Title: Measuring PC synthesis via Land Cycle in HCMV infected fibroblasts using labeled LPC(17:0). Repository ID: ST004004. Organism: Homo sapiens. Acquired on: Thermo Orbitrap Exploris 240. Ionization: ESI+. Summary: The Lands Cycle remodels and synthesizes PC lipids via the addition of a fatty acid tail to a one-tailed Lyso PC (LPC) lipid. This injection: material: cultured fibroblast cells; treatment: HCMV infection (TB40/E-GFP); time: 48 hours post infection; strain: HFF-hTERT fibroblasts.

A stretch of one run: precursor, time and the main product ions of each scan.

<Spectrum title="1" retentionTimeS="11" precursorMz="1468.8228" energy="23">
<moz>198.9955 210.8345 421.3404 635.1711 719.1103 719.7148</moz>
<ab>999 796 753 973 800 845</ab>
</Spectrum>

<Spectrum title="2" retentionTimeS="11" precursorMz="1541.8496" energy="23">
<moz>158.7677 239.2944 400.4715 466.2654 515.3193</moz>
<ab>820 830 770 863 999</ab>
</Spectrum>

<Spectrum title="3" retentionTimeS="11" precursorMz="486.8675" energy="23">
<moz>76.9855 172.8312 202.0657 222.9901 229.0034 328.0233 347.7342 441.2177</moz>
<ab>514 710 999 551 553 538 509 519</ab>
</Spectrum>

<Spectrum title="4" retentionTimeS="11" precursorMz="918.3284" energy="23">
<moz>219.9498 347.7048 454.3198 514.6652</moz>
<ab>888 999 968 846</ab>
</Spectrum>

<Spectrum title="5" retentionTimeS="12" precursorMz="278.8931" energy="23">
<moz>54.9319 58.0193 80.9480 124.8603 139.9973 157.9987 174.0376 193.0586 224.2695 245.2800</moz>
<ab>847 887 999 789 979 796 923 890 821 968</ab>
</Spectrum>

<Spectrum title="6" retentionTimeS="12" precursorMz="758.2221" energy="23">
<moz>149.0451 167.0558 202.0656 221.0847 225.0429 233.8169 239.0950 281.0506 295.1043 299.0618 341.0193 355.0703 359.0288 392.8825 415.0373 429.0889 467.5528 503.1072 568.1682 667.9810 758.2215</moz>
<ab>86 79 76 140 85 37 178 238 65 999 52 365 269 37 380 399 38 408 36 43 49</ab>
</Spectrum>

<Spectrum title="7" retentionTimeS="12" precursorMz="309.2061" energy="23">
<moz>58.0963 59.0169 61.6442 76.7315 79.0901 90.8566 102.8107 120.3657 156.6588 267.5288 286.6632</moz>
<ab>793 801 723 837 791 905 768 802 791 892 999</ab>
</Spectrum>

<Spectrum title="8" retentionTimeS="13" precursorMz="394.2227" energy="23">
<moz>75.0643 91.0332 180.0361 310.2118</moz>
<ab>959 903 999 981</ab>
</Spectrum>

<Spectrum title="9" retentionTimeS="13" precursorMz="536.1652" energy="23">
<moz>75.1041 88.9783 101.0580 153.9460 188.1137 189.8841 192.8944 213.9418 262.1217 265.9781 266.2882 274.0805 281.0514 299.0612 415.0360 503.1028</moz>
<ab>306 274 240 250 245 237 260 254 317 324 303 294 320 999 642 355</ab>
</Spectrum>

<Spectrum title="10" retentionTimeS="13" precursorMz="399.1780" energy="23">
<moz>105.1081 164.0681 184.9574 359.2366 399.1776</moz>
<ab>30 33 26 31 999</ab>
</Spectrum>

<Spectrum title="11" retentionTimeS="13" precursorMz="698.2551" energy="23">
<moz>114.9165 221.0841 231.0796 233.0277 239.0953 295.1030 369.1225 499.1538</moz>
<ab>381 455 414 388 659 999 632 378</ab>
</Spectrum>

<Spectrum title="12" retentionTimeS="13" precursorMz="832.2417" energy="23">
<moz>134.1284 156.9664 221.0851 239.0948 281.0521 299.0622 355.0700 359.0306 429.0882 481.3859 625.3703 823.0551</moz>
<ab>83 82 152 129 136 389 999 154 150 95 92 109</ab>
</Spectrum>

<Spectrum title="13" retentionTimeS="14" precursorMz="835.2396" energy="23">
<moz>107.9668 241.9749 355.0701 356.0689 568.2775 656.2585</moz>
<ab>999 599 725 959 723 634</ab>
</Spectrum>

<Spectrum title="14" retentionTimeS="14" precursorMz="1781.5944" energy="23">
<moz>154.1706 244.1590 253.5649 330.1942 625.0944 704.5772 904.7988 1039.0521 1074.1202 1553.3461</moz>
<ab>811 847 924 954 837 949 999 918 902 998</ab>
</Spectrum>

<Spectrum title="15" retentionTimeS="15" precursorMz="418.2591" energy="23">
<moz>67.0344 78.9349 128.1581 172.9216 244.9560 352.0836</moz>
<ab>999 813 784 759 787 968</ab>
</Spectrum>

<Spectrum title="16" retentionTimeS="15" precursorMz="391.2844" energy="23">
<moz>71.7369 79.3611 86.6056 88.7840 91.6268 137.1991 160.2916 191.5582 203.5693 218.4743 220.2533 225.1898 238.4126 268.4720 319.8546</moz>
<ab>770 798 821 752 790 913 859 830 999 806 839 737 733 723 724</ab>
</Spectrum>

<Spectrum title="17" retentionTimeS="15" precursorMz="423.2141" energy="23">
<moz>67.9594 81.1070 112.0785 174.8256 247.7856 404.1529 423.2131</moz>
<ab>74 86 72 73 76 80 999</ab>
</Spectrum>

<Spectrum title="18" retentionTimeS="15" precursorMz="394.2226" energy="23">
<moz>139.0998 144.9753 145.9541 169.9115 253.8238 326.7950</moz>
<ab>741 736 709 849 902 999</ab>
</Spectrum>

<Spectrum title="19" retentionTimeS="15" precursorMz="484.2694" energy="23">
<moz>136.9618 189.0689 191.2140 203.8025 350.9631 484.2759</moz>
<ab>629 618 641 645 685 999</ab>
</Spectrum>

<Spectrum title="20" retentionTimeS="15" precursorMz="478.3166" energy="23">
<moz>59.0729 97.8829 157.1923 263.2864 264.7171 376.4549 417.8685 425.8195 444.0917 446.7901</moz>
<ab>847 947 845 874 999 951 997 951 940 846</ab>
</Spectrum>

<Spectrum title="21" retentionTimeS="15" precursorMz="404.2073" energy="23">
<moz>154.8094 265.8697 269.1309 295.9727</moz>
<ab>999 963 889 990</ab>
</Spectrum>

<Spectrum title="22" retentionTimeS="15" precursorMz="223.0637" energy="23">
<moz>122.8931 146.0069 202.0657 223.0636</moz>
<ab>105 100 174 999</ab>
</Spectrum>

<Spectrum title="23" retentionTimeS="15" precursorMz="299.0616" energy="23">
<moz>52.9599 61.0691 213.8381 225.1270 299.0614</moz>
<ab>743 655 739 999 962</ab>
</Spectrum>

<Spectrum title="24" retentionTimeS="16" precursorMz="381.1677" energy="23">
<moz>77.0437 98.8590 170.9980 254.1317 257.9341 298.0760 316.0183 357.8256 381.1674</moz>
<ab>75 74 68 66 76 69 83 70 999</ab>
</Spectrum>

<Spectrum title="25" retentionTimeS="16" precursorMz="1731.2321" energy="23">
<moz>170.3123 202.9371 270.4748 325.7490 332.6350 1031.5376 1485.1016 1574.2534</moz>
<ab>819 789 815 698 869 749 875 999</ab>
</Spectrum>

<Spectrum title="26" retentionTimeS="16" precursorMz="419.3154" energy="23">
<moz>60.9095 166.0756 214.2500 227.2673</moz>
<ab>812 860 999 912</ab>
</Spectrum>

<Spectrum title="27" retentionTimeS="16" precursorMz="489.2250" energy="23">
<moz>83.8988 418.9967 478.9231 489.2255</moz>
<ab>62 69 62 999</ab>
</Spectrum>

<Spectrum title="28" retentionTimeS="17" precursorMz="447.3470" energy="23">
<moz>106.9553 121.1274 189.1297 288.7850 334.9542 355.3386 431.4576</moz>
<ab>999 919 895 928 810 851 859</ab>
</Spectrum>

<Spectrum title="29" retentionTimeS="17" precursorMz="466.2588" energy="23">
<moz>105.9605 169.0086 179.0074 256.9644 372.7453 407.9112</moz>
<ab>927 750 999 813 984 979</ab>
</Spectrum>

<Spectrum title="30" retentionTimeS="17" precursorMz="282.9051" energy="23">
<moz>96.3455 113.2652 113.3972 128.8620 177.8319</moz>
<ab>999 897 944 820 784</ab>
</Spectrum>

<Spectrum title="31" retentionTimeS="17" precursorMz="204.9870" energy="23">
<moz>83.0253 88.0360 88.9780 98.1162 193.1655 204.9868</moz>
<ab>97 93 153 93 100 999</ab>
</Spectrum>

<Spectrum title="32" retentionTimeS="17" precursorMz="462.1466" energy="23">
<moz>81.9295 82.0319 83.9314 202.0657</moz>
<ab>470 475 464 999</ab>
</Spectrum>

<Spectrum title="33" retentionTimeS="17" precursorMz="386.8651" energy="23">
<moz>74.4083 77.1399 77.5367 79.0648 83.8594 199.7456 237.8463</moz>
<ab>866 999 839 995 946 942 913</ab>
</Spectrum>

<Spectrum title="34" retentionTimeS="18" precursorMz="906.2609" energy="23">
<moz>166.1942 355.0710 429.0888 483.0591 594.8477 646.8132</moz>
<ab>555 999 904 453 487 525</ab>
</Spectrum>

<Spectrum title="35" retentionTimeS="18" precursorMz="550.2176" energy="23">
<moz>125.9358 284.8663 291.9570 350.7970 368.2134 383.9610 418.8525 445.2749 516.8303</moz>
<ab>831 830 999 936 876 945 839 845 815</ab>
</Spectrum>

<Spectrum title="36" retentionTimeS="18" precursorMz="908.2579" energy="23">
<moz>108.9799 127.3181</moz>
<ab>999 993</ab>
</Spectrum>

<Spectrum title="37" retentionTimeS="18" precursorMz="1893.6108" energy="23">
<moz>161.9737 167.2885 167.2976 233.5690 252.8162 417.2731 497.9377 563.6821 786.7208 923.3988 952.2326 977.3419 1314.0430 1575.2692</moz>
<ab>839 760 787 886 732 814 731 827 913 999 995 850 902 949</ab>
</Spectrum>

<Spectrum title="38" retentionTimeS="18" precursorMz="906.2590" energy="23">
<moz>107.9666 140.0430 140.1097 152.8053 202.0888 270.3038 334.3266 337.2228 416.2931 429.0894 446.2747 561.9104 744.4703 780.9418 884.5126</moz>
<ab>511 568 516 435 999 448 498 483 537 627 481 509 461 538 493</ab>
</Spectrum>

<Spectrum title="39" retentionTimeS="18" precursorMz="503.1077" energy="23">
<moz>66.0027 99.0578 167.0556 281.0520 299.0613 415.0371</moz>
<ab>178 179 190 174 999 605</ab>
</Spectrum>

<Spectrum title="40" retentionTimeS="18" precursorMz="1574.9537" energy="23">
<moz>154.1746 163.0184 199.7333 203.0849 205.8171 216.9681 287.9517 296.6599 631.1076 848.5477</moz>
<ab>185 206 191 999 174 198 181 190 187 213</ab>
</Spectrum>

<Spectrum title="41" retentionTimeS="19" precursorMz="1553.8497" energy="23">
<moz>180.0200 187.4504 199.6162 202.0473 691.4669 1169.0417</moz>
<ab>843 999 856 872 823 853</ab>
</Spectrum>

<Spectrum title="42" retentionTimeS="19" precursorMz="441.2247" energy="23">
<moz>51.8942 61.9653 95.0242 123.1571 196.8244 441.2242</moz>
<ab>45 50 51 56 55 999</ab>
</Spectrum>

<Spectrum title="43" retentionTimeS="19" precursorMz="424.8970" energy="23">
<moz>297.2962 303.8137 306.7147 328.1581 347.8931</moz>
<ab>953 759 864 999 855</ab>
</Spectrum>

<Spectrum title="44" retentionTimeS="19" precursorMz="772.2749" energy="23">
<moz>239.0548 414.4074 479.8918 594.4442 609.8055 678.2021 763.0142</moz>
<ab>968 999 879 903 889 860 907</ab>
</Spectrum>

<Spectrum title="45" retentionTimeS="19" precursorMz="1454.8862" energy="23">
<moz>457.4299 528.4636 612.5256 850.8992</moz>
<ab>982 999 789 939</ab>
</Spectrum>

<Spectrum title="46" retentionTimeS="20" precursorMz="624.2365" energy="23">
<moz>141.8617 239.0945 295.1028 313.2784 420.0093 566.7004 614.7007</moz>
<ab>742 991 999 701 759 829 700</ab>
</Spectrum>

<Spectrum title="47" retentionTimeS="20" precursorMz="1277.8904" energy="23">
<moz>174.8143 442.6293 686.5920</moz>
<ab>913 971 999</ab>
</Spectrum>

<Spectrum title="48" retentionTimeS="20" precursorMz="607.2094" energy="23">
<moz>78.0101 106.0173 133.0408 208.1693 218.0366 295.1017</moz>
<ab>815 857 999 830 833 999</ab>
</Spectrum>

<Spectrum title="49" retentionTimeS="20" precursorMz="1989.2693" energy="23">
<moz>177.5818 202.5370 241.0756 390.3844 394.3223 1221.3225 1822.7981</moz>
<ab>812 899 812 816 924 896 999</ab>
</Spectrum>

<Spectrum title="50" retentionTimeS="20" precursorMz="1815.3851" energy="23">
<moz>171.3034 190.1478 212.6756 220.9319 232.8074 233.4200 359.3616 1048.2878 1550.1730 1806.6084</moz>
<ab>745 780 748 764 743 680 738 857 999 922</ab>
</Spectrum>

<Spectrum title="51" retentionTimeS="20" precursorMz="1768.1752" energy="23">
<moz>156.0113 182.4784 327.4643 374.5409 516.7468 518.5968 568.8251 614.6111 956.8743 1602.1798</moz>
<ab>751 794 747 709 732 771 792 843 999 833</ab>
</Spectrum>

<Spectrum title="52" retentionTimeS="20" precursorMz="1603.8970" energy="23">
<moz>215.5665 644.7922 706.9903 864.1837 951.1379 997.9257</moz>
<ab>839 870 967 861 999 935</ab>
</Spectrum>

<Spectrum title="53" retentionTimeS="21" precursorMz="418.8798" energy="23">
<moz>52.7825 59.1266 62.6819 78.3493 110.3459 170.7395 202.0655 222.2028 279.6203 341.5158</moz>
<ab>495 448 461 422 505 484 999 542 443 455</ab>
</Spectrum>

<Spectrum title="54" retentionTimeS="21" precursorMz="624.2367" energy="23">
<moz>67.0886 99.0407 130.8377 160.9830 348.9745 372.1006</moz>
<ab>743 776 789 782 885 999</ab>
</Spectrum>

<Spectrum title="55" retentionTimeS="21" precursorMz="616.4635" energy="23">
<moz>71.5015 73.7520 76.3915 77.6749 104.7623 110.8289 139.6848</moz>
<ab>845 851 999 854 907 851 912</ab>
</Spectrum>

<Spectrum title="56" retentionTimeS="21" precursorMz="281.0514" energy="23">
<moz>70.0510 75.0627 235.9260 281.0506</moz>
<ab>559 628 623 999</ab>
</Spectrum>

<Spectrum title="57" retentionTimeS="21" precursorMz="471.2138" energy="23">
<moz>52.0717 101.0757 154.0680 335.6701 471.2144</moz>
<ab>173 199 218 203 999</ab>
</Spectrum>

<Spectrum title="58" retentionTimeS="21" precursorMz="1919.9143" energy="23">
<moz>165.6881 182.5996 205.7714 238.3926 239.3816 257.2087 313.0508 389.0536 399.2415 413.7847 505.6875 1554.2806 1879.2665</moz>
<ab>842 875 850 801 815 871 958 806 719 779 999 955 857</ab>
</Spectrum>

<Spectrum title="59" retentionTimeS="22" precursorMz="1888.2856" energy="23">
<moz>180.7355 197.4442 255.0967 460.6919 785.0038</moz>
<ab>760 865 871 999 776</ab>
</Spectrum>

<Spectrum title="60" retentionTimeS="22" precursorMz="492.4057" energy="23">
<moz>86.0920 107.1399 148.8962 406.2937</moz>
<ab>820 928 830 999</ab>
</Spectrum>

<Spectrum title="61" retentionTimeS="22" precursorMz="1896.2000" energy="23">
<moz>160.3749 267.4090 268.1585 343.6743</moz>
<ab>908 841 845 999</ab>
</Spectrum>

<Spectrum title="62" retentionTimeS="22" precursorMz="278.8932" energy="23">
<moz>59.0729 71.9377 204.9939</moz>
<ab>984 884 999</ab>
</Spectrum>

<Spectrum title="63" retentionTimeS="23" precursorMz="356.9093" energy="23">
<moz>50.7604 52.3853 64.1674 74.1853 204.4636 308.0165 319.5188 341.4766</moz>
<ab>742 803 917 824 999 859 916 847</ab>
</Spectrum>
